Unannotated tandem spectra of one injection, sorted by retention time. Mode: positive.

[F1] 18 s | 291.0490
<masses>122.9244 159.0277 175.0016 207.0504 223.0245 291.0487</masses>
<heights>19 100 43 11 9 6</heights>

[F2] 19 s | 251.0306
<masses>63.0369 94.9296 104.1071 114.8928 118.9408 135.0163 150.0859 190.9982 207.0325 209.0088 251.0306</masses>
<heights>1 2 1 2 6 1 1 11 1 18 100</heights>

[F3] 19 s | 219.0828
<masses>62.9821 72.0810 84.0809 86.0966 86.9930 129.1021 159.0505 177.0610 202.0561 219.0829</masses>
<heights>14 7 3 2 9 2 82 45 5 100</heights>

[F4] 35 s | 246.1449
<masses>69.0702 70.0654 72.0811 84.0810 86.0965 87.0554 98.0237 100.0757 110.0236 113.1074 114.0662 116.0706 129.1020 132.1018 141.1022 143.1176 147.1126 155.1180 158.0923 166.0862 169.0971 175.1189 183.1127 187.1077 200.1400 212.0915 228.1340 229.1158</masses>
<heights>24 21 12 15 57 63 11 30 29 10 24 10 9 23 71 11 9 10 14 100 10 36 18 67 26 88 10 26</heights>

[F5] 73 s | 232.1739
<masses>55.0548 70.0655 72.0811 73.0844 86.0966 116.0706 131.0851 132.0570 141.0700 145.0647 158.0601 158.0935 159.0805 160.0752 169.0645 186.0913 204.1019</masses>
<heights>2 4 44 22 2 2 3 3 2 5 17 4 28 3 7 100 5</heights>

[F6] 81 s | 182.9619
<masses>84.0810 116.9882 134.9988 144.9832 153.0094 154.9680 155.9743 162.9938 164.1066 172.9777</masses>
<heights>2 9 81 8 55 2 3 100 5 18</heights>

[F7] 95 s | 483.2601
<masses>210.1277 230.1499 254.1176</masses>
<heights>14 18 100</heights>

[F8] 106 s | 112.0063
<masses>70.9421 70.9800 71.9297 82.0139 84.0115 88.9523 88.9903 95.0604 100.0243 101.0251 102.0219 107.0009</masses>
<heights>8 12 4 3 7 5 29 8 19 4 58 100</heights>

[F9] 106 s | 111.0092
<masses>69.9832 82.0138 83.0146 86.9929 87.9935 88.9897 100.0244 101.0251 102.0220 105.0033 106.0041 107.0008 108.0151</masses>
<heights>11 4 6 6 27 2 29 50 4 21 100 7 2</heights>

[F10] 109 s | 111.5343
<masses>55.0548 65.0389 68.9824 69.9831 70.0654 70.9421 70.9800 82.0138 83.0145 84.0115 86.9927 87.9934 88.9525 88.9903 95.0490 95.0604 100.0243 101.0250 102.0219 105.0033 106.0040 107.0008</masses>
<heights>2 3 2 9 3 13 13 8 8 7 4 23 9 29 4 8 47 39 54 17 74 100</heights>

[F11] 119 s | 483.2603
<masses>210.1277 230.1500 254.1175</masses>
<heights>13 17 100</heights>

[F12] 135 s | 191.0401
<masses>70.0660 74.0604 97.0588 120.0809 131.0855 145.1015 146.0598 148.1122 163.0402 191.0401</masses>
<heights>5 5 6 8 13 8 8 12 6 100</heights>

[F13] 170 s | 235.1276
<masses>58.0656 110.0711 143.0732 150.0913 175.0451 190.0685</masses>
<heights>30 2 4 3 40 100</heights>

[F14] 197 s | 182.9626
<masses>70.0654 72.0810 105.0033 116.9883 134.9988 144.9833 153.0094 155.0853 162.9938 168.0590 172.9780</masses>
<heights>2 3 3 8 77 8 59 3 100 2 15</heights>

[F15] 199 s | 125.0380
<masses>56.9653 60.9958 79.0061 79.0544 84.0115 84.9598 97.0648 100.0243 101.0251 102.0219 102.9702 116.9719 120.0324 120.9808 122.0576</masses>
<heights>6 6 6 4 12 52 2 3 3 100 11 9 38 6 2</heights>

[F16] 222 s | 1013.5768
<masses>85.0648 107.0853 126.0219 135.1169 145.1010 147.1168 157.1013 159.1167 161.1327 185.1327 199.1480 208.0637 209.1328 211.1479 213.1642 223.1486 225.1633 227.1432 227.1781 229.1584 241.1952 295.2425 319.2419 337.2529 462.2673 480.2776 498.2842 498.3478</masses>
<heights>3 3 37 2 3 3 3 7 2 3 7 13 15 4 9 2 4 17 6 5 4 2 25 51 100 18 3 6</heights>

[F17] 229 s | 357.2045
<masses>57.0339 67.0544 69.0702 70.0655 79.0543 81.0700 86.0965 91.0542 93.0699 105.0698 107.0494 107.0852 109.0648 117.0696 119.0854 129.0698 131.0855 143.0854 145.1008 147.0804 149.0959 157.1010 159.0804 161.0962 169.1015 199.1118 339.1958 357.2060</masses>
<heights>25 25 29 45 41 36 49 45 43 46 46 29 38 33 31 40 40 26 31 30 26 26 24 31 27 32 50 100</heights>

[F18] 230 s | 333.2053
<masses>67.0546 79.0544 81.0701 86.0968 91.0544 93.0699 95.0490 95.0854 97.0648 99.0806 105.0699 109.0648 117.0699 119.0858 131.0855 133.0648 133.1018 135.0802 137.0957 143.0855 145.1010 147.0806 161.0959 165.1275 166.1311 297.1857 315.1955 333.2077</masses>
<heights>22 32 46 21 30 34 29 26 30 21 37 35 26 33 37 23 24 24 29 25 23 21 25 26 44 34 46 100</heights>

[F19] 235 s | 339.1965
<masses>67.0546 70.0655 79.0544 81.0700 91.0541 93.0698 95.0853 105.0697 109.0649 117.0696 119.0854 129.0696 131.0858 143.0858 155.0856 157.1011 167.0855 169.1011 183.1166 197.1326 209.1326 210.1359 211.1394 228.1462 229.1484 321.1867 321.2486 339.1974</masses>
<heights>18 17 21 22 24 19 16 30 15 20 16 20 19 17 16 15 17 15 15 30 21 36 33 23 16 38 38 100</heights>

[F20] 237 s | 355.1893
<masses>79.0544 81.0701 91.0542 93.0700 95.0857 105.0700 107.0491 107.0856 109.0648 117.0696 119.0855 129.0698 131.0854 143.0856 145.0648 145.1012 147.0806 159.0806 159.1169 169.1013 199.1116 211.1485 212.1514 255.1743 319.2423 337.1805 337.2526 355.1922</masses>
<heights>34 51 35 39 26 49 29 31 52 30 43 24 39 39 37 37 34 31 24 43 25 32 49 25 35 36 74 100</heights>

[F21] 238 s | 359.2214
<masses>67.0545 79.0543 81.0700 86.0964 91.0542 93.0698 95.0854 97.0648 105.0699 107.0492 107.0855 109.0648 117.0698 119.0855 121.0647 129.0698 131.0856 133.1007 135.0802 143.0854 145.1011 157.1012 169.1008 171.1166 183.1169 323.1999 341.2109 359.2227</masses>
<heights>30 46 56 48 44 60 41 28 53 37 31 39 42 41 26 38 51 26 28 41 37 37 34 26 28 46 63 100</heights>

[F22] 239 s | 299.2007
<masses>67.0547 79.0544 81.0700 91.0541 93.0700 95.0856 105.0697 107.0856 117.0700 119.0856 129.0698 131.0855 133.1013 143.0854 145.1014 147.0806 155.0858 157.1013 169.1009 171.1165 183.1174 185.1322 197.1326 239.1441 239.1788 263.1797 281.1902 299.2005</masses>
<heights>10 14 18 11 14 17 20 10 15 12 26 16 11 21 18 11 13 21 16 22 18 16 16 10 10 12 19 100</heights>

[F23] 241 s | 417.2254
<masses>57.0339 67.0545 70.0653 72.0810 79.0543 81.0337 81.0700 86.0964 91.0544 93.0699 95.0491 95.0855 101.0233 105.0699 107.0492 107.0856 109.0648 117.0699 119.0857 121.0648 129.0698 133.0644 135.0803 137.0598 159.0802 161.0957 399.2153 417.2234</masses>
<heights>12 15 22 12 24 15 20 18 20 14 17 12 15 22 16 13 29 12 11 12 11 12 15 17 11 13 25 100</heights>

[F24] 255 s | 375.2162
<masses>57.0340 67.0546 71.0494 79.0544 81.0700 91.0542 93.0699 95.0491 95.0855 97.0646 105.0699 107.0491 109.0648 113.0596 117.0698 119.0855 129.0698 131.0855 133.0648 133.1011 145.1012 147.0803 149.0960 157.1012 161.0961 339.1956 357.2043 375.2147</masses>
<heights>36 32 31 54 51 46 54 30 27 27 48 47 58 29 35 41 34 58 28 27 41 33 32 28 27 36 62 100</heights>

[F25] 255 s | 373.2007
<masses>67.0546 70.0653 79.0544 81.0701 86.0965 91.0542 93.0699 95.0490 95.0856 105.0698 107.0493 107.0855 109.0648 117.0698 119.0854 129.0697 131.0855 133.0645 135.0804 143.0858 145.0648 147.0806 149.0959 157.1013 159.0803 161.0963 355.1903 373.1995</masses>
<heights>35 42 60 63 67 56 62 37 35 78 77 42 48 45 53 35 62 37 39 36 39 38 32 33 32 42 62 100</heights>

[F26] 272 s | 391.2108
<masses>57.0340 67.0546 70.0654 79.0545 81.0700 84.0807 85.0285 91.0543 93.0698 95.0492 95.0856 105.0699 107.0491 107.0853 109.0647 117.0699 119.0857 131.0857 133.0648 133.1013 135.0803 145.1011 147.0807 149.0233 155.0855 355.1911 373.1991 391.2084</masses>
<heights>22 28 20 28 32 19 18 27 37 18 26 41 31 21 47 30 25 30 25 18 22 21 23 24 18 23 23 100</heights>

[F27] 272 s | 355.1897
<masses>57.0340 67.0547 79.0545 81.0700 91.0542 93.0700 95.0855 105.0699 107.0855 109.0648 117.0700 119.0854 121.0647 129.0698 131.0854 143.0857 145.1012 147.0808 157.1007 158.0602 161.0963 169.1015 175.0871 185.0711 185.0959 337.1799 338.2560 355.1945</masses>
<heights>22 21 26 34 30 34 21 52 25 26 25 24 23 20 27 18 27 19 18 23 19 18 39 22 18 33 46 100</heights>

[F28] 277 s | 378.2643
<masses>62.0605 67.0545 69.0703 70.0655 71.0858 79.0544 81.0700 91.0542 93.0699 95.0856 105.0698 107.0855 117.0698 119.0855 121.1011 129.0698 131.0855 133.1011 138.1280 142.0863 143.0851 145.1012 150.1276 152.1437 300.2314 318.2427 360.2567 378.2697</masses>
<heights>20 42 20 24 19 43 44 50 52 35 55 33 41 33 22 20 51 27 21 26 20 32 38 23 22 100 47 73</heights>

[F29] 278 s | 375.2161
<masses>67.0546 79.0544 81.0336 81.0700 91.0541 93.0699 95.0492 95.0856 105.0699 107.0491 109.0648 109.1011 117.0699 119.0855 129.0698 131.0856 133.1013 135.0806 143.0854 145.1012 147.0803 149.0961 157.1012 159.0802 161.0960 339.1952 357.2049 375.2141</masses>
<heights>23 30 17 39 27 35 15 20 32 27 42 23 22 22 16 32 16 18 18 20 20 17 15 16 18 15 24 100</heights>

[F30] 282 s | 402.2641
<masses>60.0448 67.0546 69.0702 79.0545 81.0702 84.0810 85.0286 91.0543 93.0700 95.0855 96.0809 105.0700 107.0857 108.0808 110.0967 117.0699 119.0856 129.0700 131.0856 133.1015 140.1070 143.0857 145.1011 157.1011 169.1012 183.1175 342.2428 384.2571</masses>
<heights>31 42 31 58 50 30 33 75 74 29 28 100 31 37 31 50 50 45 58 45 25 43 36 29 30 25 100 55</heights>

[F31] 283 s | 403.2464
<masses>67.0546 79.0545 81.0701 85.0286 91.0543 93.0700 95.0491 95.0856 101.0234 105.0699 107.0492 107.0857 109.0649 117.0699 119.0856 129.0548 129.0697 131.0855 133.1010 135.0807 143.0855 145.1011 147.0803 161.0962 169.1013 339.1953 385.2329 403.2466</masses>
<heights>14 24 25 10 23 21 10 15 23 26 20 11 18 14 21 11 12 22 12 10 11 13 14 10 14 10 19 100</heights>

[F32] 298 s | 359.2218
<masses>67.0546 70.0655 79.0545 81.0701 91.0543 93.0699 95.0856 97.0649 105.0700 107.0491 107.0856 109.0649 115.0867 117.0694 119.0856 129.0699 131.0856 133.1013 143.0858 145.1013 157.1012 159.1168 169.1013 171.1170 173.1325 323.2007 341.2112 359.2218</masses>
<heights>42 29 42 73 44 58 42 27 55 32 31 56 47 47 46 42 61 33 40 47 36 26 34 34 46 48 74 100</heights>

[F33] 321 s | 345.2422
<masses>67.0546 69.0702 79.0544 81.0701 91.0543 93.0700 95.0855 97.0649 105.0700 107.0855 117.0698 119.0856 129.0699 131.0855 133.1012 143.0856 145.1012 157.1012 169.1012 171.1170 183.1168 185.1324 187.1482 197.1325 281.1904 299.2011 327.2312 345.2427</masses>
<heights>30 31 26 51 34 37 32 43 36 25 39 34 37 48 25 34 38 34 26 27 23 25 31 25 29 43 61 100</heights>

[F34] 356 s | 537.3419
<masses>56.0499 95.0604 110.0713 112.0869 394.2853 422.2800</masses>
<heights>3 5 100 3 19 12</heights>

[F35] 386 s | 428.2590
<masses>70.0639 81.0684 95.0323 112.0851 115.0845 116.0686 136.0714 141.9973 158.0924 159.0933 175.1189 202.1184 217.1435 230.1502 309.2097 364.2610 369.3222 411.3409 413.2339 428.2602</masses>
<heights>3 1 1 2 1 3 7 1 5 1 2 1 2 1 1 49 2 1 2 100</heights>

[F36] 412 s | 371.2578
<masses>67.0546 79.0545 81.0700 91.0542 93.0699 95.0855 99.0804 105.0699 107.0854 117.0699 119.0854 129.0699 131.0855 133.1010 143.0857 145.1012 147.1168 157.1012 159.1169 169.1009 171.1169 183.1169 187.1480 189.1272 307.2053 325.2160 353.2483 371.2610</masses>
<heights>61 53 76 67 59 57 39 71 38 80 70 54 96 48 51 68 40 40 42 47 40 37 68 36 48 88 34 100</heights>

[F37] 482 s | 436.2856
<masses>89.9526 95.0341 119.0854 152.0398 172.0407 270.1513 362.7332 372.3239</masses>
<heights>11 14 14 11 69 12 15 100</heights>

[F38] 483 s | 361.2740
<masses>67.0546 69.0702 71.0858 79.0544 81.0700 91.0543 93.0699 95.0854 99.0805 105.0698 107.0854 109.1013 117.0701 119.0854 121.1011 129.0698 131.0855 133.1012 145.1012 147.1168 157.1013 159.1164 171.1167 173.1325 187.1481 247.1682 329.2472 361.2759</masses>
<heights>27 21 100 23 39 34 32 26 64 36 28 20 36 35 35 29 67 26 29 25 20 22 32 20 19 34 25 57</heights>

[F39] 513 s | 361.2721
<masses>55.0546 57.0703 62.0392 67.0545 79.0542 81.0700 91.0541 95.0856 97.0645 100.0709 105.0697 107.0853 121.1015 133.1010 135.0805 135.1176 177.1272 191.1410 201.8365 299.0404 321.3245 329.2475 361.2726</masses>
<heights>4 4 4 7 8 10 7 6 4 5 6 6 9 6 15 5 13 5 5 5 5 10 100</heights>

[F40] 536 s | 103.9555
<masses>58.0656 60.0812 62.9295</masses>
<heights>16 72 100</heights>

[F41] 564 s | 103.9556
<masses>58.0656 60.0812 62.9294 74.0839</masses>
<heights>12 48 100 3</heights>

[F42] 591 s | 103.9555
<masses>58.0657 60.0812 62.9294 88.9013</masses>
<heights>6 49 100 7</heights>

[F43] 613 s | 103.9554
<masses>51.0529 58.0657 60.0812 62.9294 94.9022</masses>
<heights>3 3 26 100 2</heights>

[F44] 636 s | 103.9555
<masses>58.0657 60.0812 62.9295</masses>
<heights>5 34 100</heights>

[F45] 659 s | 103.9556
<masses>60.0812 62.9295</masses>
<heights>9 100</heights>

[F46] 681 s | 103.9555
<masses>60.0812 62.9295</masses>
<heights>14 100</heights>

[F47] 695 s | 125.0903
<masses>94.0297 125.0906</masses>
<heights>5 100</heights>

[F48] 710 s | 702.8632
<masses>90.9766 158.9641 177.8810 226.9515 294.9390 362.9253 430.9142 655.8105</masses>
<heights>44 53 2 100 6 16 3 2</heights>

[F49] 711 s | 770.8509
<masses>56.9995 58.0514 90.9767 158.9640 174.1358 226.9514 226.9717 231.9883 334.3760 362.9262 551.7567 680.1977 761.8036</masses>
<heights>4 5 45 51 7 100 9 7 7 25 6 8 7</heights>

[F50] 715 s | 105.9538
<masses>60.9869 64.9276 78.9973 97.0077 99.0033</masses>
<heights>6 75 16 100 10</heights>

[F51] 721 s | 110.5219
<masses>72.9373 77.9989 87.0041 88.0042 90.9477 96.0093 97.0095 108.9583</masses>
<heights>7 18 100 14 6 5 5 2</heights>

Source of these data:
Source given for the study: environmental samples
Mass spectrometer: Q Exactive
This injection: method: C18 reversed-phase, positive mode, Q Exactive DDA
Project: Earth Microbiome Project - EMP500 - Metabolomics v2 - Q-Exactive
